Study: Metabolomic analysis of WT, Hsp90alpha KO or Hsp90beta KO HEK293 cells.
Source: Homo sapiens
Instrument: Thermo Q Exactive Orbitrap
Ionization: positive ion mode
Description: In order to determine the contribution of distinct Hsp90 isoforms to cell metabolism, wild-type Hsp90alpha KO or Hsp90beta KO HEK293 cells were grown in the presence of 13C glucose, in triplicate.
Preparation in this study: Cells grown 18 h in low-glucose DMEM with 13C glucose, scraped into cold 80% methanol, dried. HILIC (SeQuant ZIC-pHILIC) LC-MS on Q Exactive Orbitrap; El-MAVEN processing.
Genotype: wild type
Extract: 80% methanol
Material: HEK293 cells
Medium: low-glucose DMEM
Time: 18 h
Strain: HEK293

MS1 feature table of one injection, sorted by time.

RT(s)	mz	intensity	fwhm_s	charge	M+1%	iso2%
700	157.097	3.9e4	27	-	-	-
701	498.146	2.0e5	10	-	-	-
701	103.087	1.5e5	69	-	-	-
701	324.045	1.4e5	11	-	-	-
701	141.066	9.1e4	51	-	-	-
701	468.135	7.7e4	8	-	-	-
701	478.159	6.1e4	7	-	-	-
701	178.071	5.4e4	14	-	-	-
701	114.055	5.4e4	30	-	-	-
701	609.146	4.3e4	7	-	-	-
701	76.076	3.9e4	20	-	-	-
701	297.119	3.8e4	11	-	-	-
701	234.035	3.5e4	5	-	-	-
702	263.087	3.6e5	11	-	-	-
702	492.126	1.1e5	11	-	-	-
702	475.160	1.1e5	14	-	-	-
702	222.144	7.8e4	8	-	-	-
702	333.177	5.2e4	13	-	-	-
702	546.153	4.5e4	5	-	-	-
702	289.162	4.2e4	10	-	-	-
702	154.086	3.6e4	8	-	-	-
702	220.118	3.2e4	12	-	-	-
703	338.115	1.7e5	10	-	-	-
703	315.130	1.7e5	12	-	-	-
703	332.095	8.4e4	8	-	-	-
703	302.063	8.0e4	16	-	-	-
703	152.037	5.5e4	10	-	-	-
703	444.117	5.1e4	7	-	-	-
703	234.098	3.9e4	12	-	-	-
703	109.076	3.5e4	12	-	-	-
703	166.053	3.3e4	17	-	-	-
703	758.221	3.3e4	13	-	-	-
704	292.102	2.1e5	14	1	17	-
704	261.051	2.0e5	11	-	-	-
704	428.122	1.1e5	10	-	-	-
704	231.041	6.5e4	10	-	-	-
704	247.166	5.0e4	11	-	-	-
704	300.129	5.0e4	12	-	-	-
704	284.085	4.7e4	7	-	-	-
704	422.135	3.9e4	7	-	-	-
704	325.092	3.5e4	5	-	-	-
704	167.048	3.2e4	10	-	-	-
704	169.086	2.9e4	11	-	-	-
706	524.131	6.6e4	7	-	-	-
706	381.079	6.5e4	7	-	-	-
706	298.101	5.9e4	8	-	-	-
706	82.048	4.9e4	120	-	-	-
706	227.060	4.6e4	18	-	-	-
706	207.159	4.0e4	27	-	-	-
706	284.053	3.3e4	8	-	-	-
706	319.124	2.7e4	10	-	-	-
707	262.139	2.7e5	11	-	-	-
707	260.053	2.7e5	11	-	-	-
707	142.026	2.0e5	13	-	-	-
707	261.030	1.3e5	10	-	-	-
707	530.158	9.5e4	10	-	-	-
707	267.038	7.9e4	8	-	-	-
707	467.125	6.5e4	6	-	-	-
707	140.002	6.5e4	24	-	-	-
707	133.105	6.2e4	32	-	-	-
707	282.035	6.2e4	7	-	-	-
707	461.136	5.9e4	6	-	-	-
707	248.067	5.6e4	6	-	-	-
707	198.013	5.5e4	6	-	-	-
707	113.107	4.7e4	38	-	-	-
707	200.023	4.4e4	26	-	-	-
707	182.032	4.2e4	30	-	-	-
707	536.165	4.0e4	62	-	-	-
707	516.162	3.5e4	6	-	-	-
707	134.071	3.2e4	11	-	-	-
708	406.140	1.9e5	10	1	17	-
708	301.170	1.4e5	30	-	-	-
708	613.159	1.2e5	30	1	31	-
708	258.108	9.7e4	12	-	-	-
708	175.119	8.9e4	24	-	-	-
708	390.198	7.6e4	12	-	-	-
708	295.150	5.6e4	19	-	-	-
708	364.093	4.9e4	6	-	-	-
708	482.120	4.8e4	6	-	-	-
708	302.048	4.0e4	7	-	-	-
708	483.089	3.1e4	5	-	-	-
709	276.155	2.7e5	16	-	-	-
709	88.021	1.1e5	7	-	-	-
709	434.161	6.8e4	8	-	-	-
709	420.056	6.1e4	12	-	-	-
709	417.091	6.0e4	5	-	-	-
709	541.109	5.7e4	6	-	-	-
709	229.227	5.5e4	25	-	-	-
709	169.097	3.8e4	29	-	-	-
710	173.021	3.0e5	13	-	-	-
710	456.092	2.5e5	7	-	-	-
710	224.073	2.4e5	12	-	-	-
710	320.021	1.4e5	17	-	-	-
710	409.048	7.7e4	7	-	-	-
710	450.105	7.3e4	10	-	-	-
710	140.011	6.7e4	12	-	-	-
710	287.146	5.0e4	5	-	-	-
710	278.994	4.7e4	16	-	-	-
710	117.066	4.2e4	42	-	-	-
710	138.086	4.1e4	29	-	-	-
710	650.104	3.6e4	6	-	-	-
710	144.102	3.3e4	30	-	-	-
712	242.077	2.3e5	12	-	-	-
712	230.140	9.9e4	239	-	-	-
712	175.054	6.8e4	10	-	-	-
712	251.185	6.4e4	28	-	-	-
712	167.081	6.0e4	357	-	-	-
712	228.098	5.5e4	5	-	-	-
712	173.128	5.4e4	20	-	-	-
712	193.058	5.0e4	7	-	-	-
712	160.097	3.6e4	13	-	-	-
712	94.065	3.3e4	16	-	-	-
712	560.078	3.1e4	10	-	-	-
713	337.171	2.8e5	16	1	16	-
713	187.071	1.9e5	11	-	-	-
713	255.064	1.5e5	11	-	-	-
713	309.165	1.4e5	22	-	-	-
713	730.162	1.0e5	12	-	-	-
713	322.016	7.8e4	10	-	-	-
713	437.121	6.9e4	7	-	-	-
713	353.062	6.9e4	11	-	-	-
713	135.055	6.2e4	24	-	-	-
713	342.188	5.1e4	8	-	-	-
713	667.127	4.5e4	6	-	-	-
713	187.108	3.9e4	19	-	-	-
713	260.812	3.4e4	5	-	-	-
713	142.050	3.3e4	11	-	-	-
713	189.123	3.1e4	11	-	-	-
714	114.066	3.7e5	6	-	-	-
714	856.181	3.5e5	6	1	25	-
714	656.096	2.0e5	13	-	-	-
714	387.066	1.1e5	10	-	-	-
714	606.144	1.0e5	14	-	-	-
714	867.132	1.0e5	14	-	-	-
714	750.663	9.0e4	6	2	81	-
714	756.139	7.8e4	5	-	-	-
714	128.107	7.3e4	365	-	-	-
714	384.056	5.8e4	8	-	-	-
714	961.700	5.4e4	6	-	-	-
714	297.175	4.7e4	7	-	-	-
714	420.094	3.9e4	7	-	-	-
714	160.043	3.8e4	12	-	-	-
715	359.096	1.1e5	12	-	-	-
715	261.119	1.0e5	13	-	-	-
715	138.091	7.9e4	355	-	-	-
715	861.656	5.3e4	6	-	-	-
716	315.185	3.4e5	17	-	-	-
716	212.026	2.7e5	12	-	-	-
716	850.666	2.6e5	8	2	51	-
716	956.183	2.3e5	6	-	-	-
716	223.091	1.2e5	10	-	-	-
716	639.630	1.0e5	10	2	45	-
716	212.020	1.0e5	8	-	-	-
716	197.165	9.6e4	372	-	-	-
716	320.075	7.6e4	11	-	-	-
716	650.621	7.4e4	5	-	-	-
716	173.092	7.2e4	61	-	-	-
716	645.104	6.6e4	4	-	-	-
716	856.682	6.1e4	5	2	142	-
716	99.055	5.8e4	37	-	-	-
716	178.053	3.0e4	12	-	-	-
718	745.147	2.3e5	8	1	34	-
718	257.042	1.8e5	13	-	-	-
718	475.075	1.4e5	16	-	-	-
718	956.685	1.1e5	6	-	-	-
718	856.138	9.7e4	10	-	-	-
718	70.455	7.6e4	11	-	-	-
718	198.037	7.4e4	17	-	-	-
718	740.134	7.0e4	5	-	-	-
718	185.092	6.7e4	7	-	-	-
718	259.190	6.4e4	341	-	-	-
718	99.377	5.8e4	8	-	-	-
718	220.118	4.6e4	90	-	-	-
718	332.043	4.6e4	11	-	-	-
719	325.102	1.9e5	12	-	-	-
719	950.667	1.8e5	8	2	77	-
719	70.456	1.7e5	11	-	-	-
719	739.632	1.7e5	7	-	-	-
719	184.048	1.4e5	13	-	-	-
719	123.979	1.3e5	13	-	-	-
719	165.006	1.2e5	12	-	-	-
719	845.651	1.1e5	7	-	-	-
719	750.624	8.3e4	11	-	-	-
719	313.163	7.9e4	10	-	-	-
719	93.904	6.4e4	6	-	-	-
719	367.077	6.2e4	10	-	-	-
719	152.021	5.9e4	8	-	-	-
719	239.031	5.2e4	10	-	-	-
719	468.120	5.2e4	6	-	-	-
719	185.165	5.0e4	6	-	-	-
719	80.973	3.2e4	10	-	-	-
719	93.903	2.9e4	6	-	-	-
719	211.622	2.8e4	7	-	-	-
720	330.059	3.4e5	13	-	-	-
720	216.014	2.5e5	26	-	-	-
720	122.995	1.8e5	13	-	-	-
720	194.085	1.5e5	20	-	-	-
720	72.081	1.4e5	303	-	-	-
720	271.116	1.3e5	13	-	-	-
720	405.068	1.3e5	11	-	-	-
720	953.145	1.1e5	5	-	-	-
720	396.112	1.1e5	14	-	-	-
720	133.074	1.1e5	11	-	-	-
720	167.045	8.9e4	13	-	-	-
720	246.909	7.6e4	17	-	-	-
720	342.069	6.9e4	13	-	-	-
720	473.139	5.6e4	13	-	-	-
720	538.085	5.4e4	10	1	42	-
720	147.079	3.1e4	13	-	-	-
721	328.053	1.2e5	11	-	-	-
721	205.155	1.2e5	11	-	-	-
721	190.107	1.2e5	55	-	-	-
721	642.082	9.8e4	13	-	-	-
721	855.124	9.0e4	10	-	-	-
721	416.117	8.8e4	15	-	-	-
721	847.628	8.7e4	8	-	-	-
721	195.123	8.2e4	352	-	-	-
721	347.086	7.6e4	10	-	-	-
721	213.142	6.1e4	14	-	-	-
721	191.164	5.9e4	366	-	-	-
721	235.028	5.2e4	11	-	-	-
722	423.130	3.4e5	13	-	-	-
722	149.064	2.7e5	57	-	-	-
722	536.078	1.1e5	12	-	-	-
722	172.152	6.8e4	7	-	-	-
722	131.081	6.6e4	7	-	-	-
722	329.056	5.7e4	8	-	-	-
722	304.248	5.2e4	58	-	-	-
722	747.113	5.1e4	6	-	-	-
722	458.153	4.9e4	10	-	-	-
722	99.375	4.3e4	11	-	-	-
723	850.107	3.6e5	13	1	24	18
723	235.092	1.9e5	16	-	-	-
723	541.095	7.5e4	12	-	-	-
723	618.164	7.4e4	12	-	-	-
723	175.144	7.1e4	24	-	-	-
723	420.259	6.5e4	46	-	-	-
723	331.002	6.3e4	36	-	-	-
723	423.040	5.4e4	11	-	-	-
723	305.172	5.3e4	11	-	-	-
723	373.322	5.1e4	335	-	-	-
723	134.081	4.2e4	19	-	-	-
723	294.206	4.1e4	334	-	-	-
723	161.092	4.1e4	29	-	-	-
723	79.352	2.9e4	10	-	-	-
725	126.066	6.2e4	366	-	-	-
725	279.159	4.4e4	332	-	-	-
725	491.032	3.8e4	6	-	-	-
726	615.153	1.8e5	16	-	-	-
726	404.236	9.7e4	372	-	-	-
726	241.049	9.5e4	12	-	-	-
726	435.059	9.4e4	14	-	-	-
726	617.118	9.2e4	14	-	-	-
726	153.066	6.7e4	329	-	-	-
727	630.131	2.6e5	12	-	-	-
727	202.071	1.1e5	24	-	-	-
727	280.102	7.0e4	34	-	-	-
727	618.122	6.7e4	16	-	-	-
727	822.134	6.2e4	10	-	-	-
727	546.109	5.5e4	7	-	-	-
728	293.097	3.3e5	11	-	-	-
728	611.098	3.0e5	14	1	45	-
728	415.122	2.7e5	8	-	-	-
728	644.089	2.3e5	16	1	21	-
728	631.135	2.1e5	14	1	28	28
728	247.093	1.6e5	7	-	-	-
728	824.140	1.3e5	10	-	-	-
728	825.144	1.3e5	11	1	35	38
728	628.125	1.1e5	12	1	49	-
728	484.276	9.8e4	13	-	-	-
728	636.151	9.6e4	14	-	-	-
728	661.054	5.1e4	10	-	-	-
728	199.180	4.9e4	53	-	-	-
728	288.065	4.0e4	7	-	-	-
728	643.084	3.8e4	6	-	-	-
729	432.050	2.4e5	17	-	-	-
729	619.125	2.3e5	14	1	21	27
729	616.115	1.8e5	14	-	-	-
729	385.127	1.7e5	13	-	-	-
729	616.045	1.4e5	12	-	-	-
729	830.158	8.8e4	11	-	-	-
729	855.065	6.8e4	10	-	-	-
729	421.142	6.1e4	6	-	-	-
729	621.061	4.5e4	8	-	-	-
729	244.093	4.3e4	8	-	-	-
729	250.092	4.1e4	10	-	-	-
729	860.081	3.8e4	6	-	-	-
729	203.048	3.2e4	6	-	-	-
729	151.061	2.8e4	329	-	-	-
731	249.054	3.3e5	10	-	-	-
731	176.055	2.6e5	22	-	-	-
731	450.018	1.4e5	21	-	-	-
731	310.020	1.3e5	11	-	-	-
731	427.052	9.3e4	18	-	-	-
731	332.002	9.1e4	8	-	-	-
731	373.137	7.9e4	12	-	-	-
731	526.013	6.3e4	7	-	-	-
731	402.102	5.5e4	7	-	-	-
731	102.124	4.7e4	43	-	-	-
731	616.156	4.7e4	10	-	-	-
731	136.048	3.9e4	22	-	-	-
731	169.133	3.8e4	325	-	-	-
732	143.072	3.7e5	12	-	-	-
732	207.097	3.1e5	11	-	-	-
732	209.103	2.7e5	11	-	-	-
732	150.086	2.3e5	11	-	-	-
732	405.009	2.0e5	14	-	-	-
732	711.082	1.5e5	10	1	74	-
732	252.064	1.4e5	10	-	-	-
732	174.086	1.3e5	8	-	-	-
732	189.086	1.0e5	11	-	-	-
732	194.103	8.4e4	11	-	-	-
732	191.093	8.2e4	12	-	-	-
732	158.045	8.0e4	19	-	-	-
732	292.102	6.9e4	16	-	-	-
732	709.075	5.8e4	11	-	-	-
732	354.071	5.8e4	17	-	-	-
732	220.474	5.6e4	8	-	-	-
732	157.097	4.5e4	323	-	-	-
732	127.050	4.5e4	364	-	-	-
732	455.035	4.4e4	14	-	-	-
732	717.102	4.3e4	11	-	-	-
732	179.048	4.0e4	56	-	-	-
732	499.116	3.8e4	11	-	-	-
732	758.220	3.8e4	57	-	-	-
732	142.068	3.7e4	7	-	-	-
733	422.036	3.0e5	17	-	-	-
733	144.982	2.7e5	45	-	-	-
733	630.070	1.7e5	12	1	23	-
733	146.980	1.3e5	38	-	-	-
733	127.039	6.9e4	11	-	-	-
733	513.099	6.3e4	7	-	-	-
733	684.255	6.2e4	16	-	-	-
733	449.953	6.2e4	22	-	-	-
733	392.287	5.1e4	347	-	-	-
733	635.087	4.7e4	12	-	-	-
733	636.090	4.4e4	11	-	-	-
733	179.064	4.3e4	328	-	-	-
733	176.092	4.0e4	14	-	-	-
733	145.078	3.9e4	8	-	-	-
733	505.973	3.9e4	8	-	-	-
733	155.118	3.8e4	174	-	-	-
733	395.131	3.6e4	12	-	-	-
733	134.071	3.6e4	37	-	-	-
733	408.107	3.3e4	10	-	-	-
733	424.042	3.0e4	7	-	-	-
734	221.077	3.0e5	16	-	-	-
734	233.042	1.9e5	13	-	-	-
734	208.100	8.4e4	10	-	-	-
734	137.065	8.3e4	35	-	-	-
734	137.046	8.0e4	34	-	-	-
734	502.126	6.0e4	14	-	-	-
734	899.825	5.4e4	21	-	-	-
734	316.961	4.6e4	29	-	-	-
734	140.071	4.4e4	44	-	-	-
734	150.055	3.9e4	47	-	-	-
735	236.043	4.9e4	18	-	-	-
735	233.059	4.1e4	22	-	-	-
735	127.058	3.9e4	22	-	-	-
735	311.101	3.6e4	14	-	-	-
735	218.139	2.8e4	21	-	-	-
737	394.128	2.5e5	16	-	-	-
737	507.918	1.6e5	26	-	-	-
737	311.964	1.4e5	23	-	-	-
737	529.919	1.3e5	24	-	-	-
737	469.105	5.4e4	13	-	-	-
737	638.928	5.1e4	18	-	-	-
737	329.159	3.4e4	48	-	-	-
737	319.161	2.7e4	16	-	-	-
738	605.895	1.1e5	24	-	-	-
738	158.037	8.8e4	332	-	-	-
738	801.848	8.0e4	22	-	-	-
738	347.023	4.8e4	19	-	-	-
738	173.056	4.6e4	13	-	-	-
738	418.856	3.2e4	18	-	-	-
738	426.991	2.9e4	8	-	-	-
739	116.011	2.8e5	26	-	-	-
739	294.938	2.0e5	19	-	-	-
739	392.914	1.8e5	27	-	-	-
739	409.941	1.7e5	22	-	-	-
739	170.012	1.5e5	13	-	-	-
739	213.987	1.1e5	21	-	-	-
739	490.891	9.3e4	22	-	-	-
739	703.871	7.4e4	21	-	-	-
739	170.096	7.1e4	233	-	-	-
739	588.868	6.9e4	19	-	-	-
739	417.859	6.1e4	32	-	-	-
739	322.993	5.9e4	19	-	-	-
739	401.061	4.0e4	17	-	-	-
739	237.196	3.3e4	313	-	-	-
740	373.911	7.2e4	56	-	-	-
740	341.003	7.1e4	21	-	-	-
740	247.047	4.2e4	60	-	-	-
742	98.984	3.0e5	24	-	-	-
742	148.034	1.6e5	17	-	-	-
743	300.084	6.5e4	15	-	-	-
743	202.107	4.3e4	38	-	-	-
743	171.138	3.3e4	336	-	-	-
743	218.032	2.9e4	22	-	-	-
743	129.054	2.9e4	65	-	-	-
